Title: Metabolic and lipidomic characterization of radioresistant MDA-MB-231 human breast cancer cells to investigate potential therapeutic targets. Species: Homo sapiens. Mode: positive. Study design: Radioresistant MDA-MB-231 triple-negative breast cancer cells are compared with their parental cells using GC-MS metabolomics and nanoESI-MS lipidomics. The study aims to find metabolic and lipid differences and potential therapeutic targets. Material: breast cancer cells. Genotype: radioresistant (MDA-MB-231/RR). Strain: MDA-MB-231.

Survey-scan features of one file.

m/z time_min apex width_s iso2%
894.2 0.73 1.8e4 2 -
944.3 0.73 1.8e4 2 -
642.1 0.73 1.8e4 4 -
1039.2 0.73 1.7e4 4 -
732.2 0.73 3.4e4 1 -
1168.5 0.73 2.5e4 5 -
812.5 0.73 2.4e4 6 -
580.8 0.73 1.8e4 8 -
750.7 0.73 1.8e4 1 -
616.0 0.73 1.8e4 4 -
1129.9 0.73 1.6e4 1 -
800.0 0.74 3.1e4 1 -
504.6 0.74 2.5e4 3 -
718.3 0.74 2.4e4 5 -
628.9 0.74 1.9e4 3 -
1045.4 0.74 1.9e4 2 -
814.1 0.74 1.7e4 2 -
1070.3 0.74 2.1e4 1 -
685.2 0.74 1.9e4 6 -
1168.0 0.74 1.8e4 9 -
672.1 0.74 2.1e4 1 -
828.3 0.74 2.0e4 6 -
987.5 0.74 1.9e4 3 -
567.0 0.74 1.7e4 2 -
895.6 0.74 3.6e4 10 -
622.7 0.74 2.9e4 3 -
808.9 0.74 2.2e4 3 -
794.3 0.74 2.2e4 5 -
614.7 0.74 2.1e4 2 -
747.0 0.74 2.0e4 1 -
769.4 0.74 2.0e4 3 -
686.8 0.74 1.9e4 2 -
600.9 0.74 1.7e4 2 -
821.7 0.74 1.6e4 2 -
792.6 0.74 2.7e4 4 -
783.8 0.74 2.3e4 3 -
1015.3 0.74 2.2e4 6 -
1033.5 0.74 2.0e4 3 -
671.0 0.74 1.9e4 3 -
1069.2 0.74 1.8e4 0 -
1042.2 0.74 1.8e4 3 -
641.6 0.75 2.2e4 7 -
582.9 0.75 1.8e4 3 -
509.4 0.75 1.7e4 1 -
705.4 0.75 1.7e4 3 -
484.7 0.75 1.7e4 2 -
627.2 0.75 2.8e4 2 -
835.3 0.75 1.7e4 1 -
1015.7 0.75 1.7e4 2 -
768.4 0.75 3.1e4 12 -
831.8 0.75 2.8e4 5 -
744.5 0.75 2.8e4 3 -
821.9 0.75 2.3e4 8 -
840.4 0.75 2.3e4 3 -
843.1 0.75 1.7e4 5 -
794.0 0.75 1.7e4 2 -
799.1 0.75 2.6e4 3 -
624.0 0.75 2.5e4 8 -
795.8 0.75 2.3e4 7 -
850.1 0.75 2.0e4 3 -
687.1 0.75 1.9e4 4 -
1042.7 0.75 1.9e4 1 -
688.6 0.75 1.8e4 1 -
1156.1 0.75 1.8e4 1 -
632.6 0.75 1.8e4 3 -
622.9 0.75 2.6e4 6 -
574.9 0.75 2.2e4 2 -
849.3 0.75 1.8e4 1 -
985.3 0.76 2.7e4 1 -
1039.4 0.76 2.1e4 3 -
599.2 0.76 1.9e4 1 -
640.4 0.76 1.8e4 7 -
851.5 0.76 1.7e4 1 -
782.5 0.76 3.2e4 4 -
772.6 0.76 2.3e4 10 -
628.0 0.76 2.2e4 7 -
793.6 0.76 1.8e4 2 -
701.9 0.76 1.8e4 2 -
1068.1 0.76 1.7e4 2 -
823.1 0.76 2.8e4 9 -
775.5 0.76 2.4e4 3 -
777.1 0.76 2.3e4 5 -
810.9 0.76 2.1e4 1 -
705.3 0.76 2.0e4 6 -
793.2 0.76 2.0e4 2 -
684.9 0.76 1.8e4 3 -
584.0 0.76 1.8e4 2 -
1129.4 0.76 1.6e4 1 -
776.4 0.76 2.0e4 1 -
1041.6 0.76 2.0e4 9 -
596.2 0.76 2.6e4 4 -
811.4 0.76 2.5e4 4 -
550.3 0.76 1.9e4 1 -
617.2 0.76 1.8e4 5 -
804.8 0.77 3.6e4 5 -
746.5 0.77 3.3e4 9 -
624.5 0.77 2.6e4 2 -
677.2 0.77 2.4e4 5 -
826.5 0.77 2.4e4 1 -
480.6 0.77 2.1e4 6 -
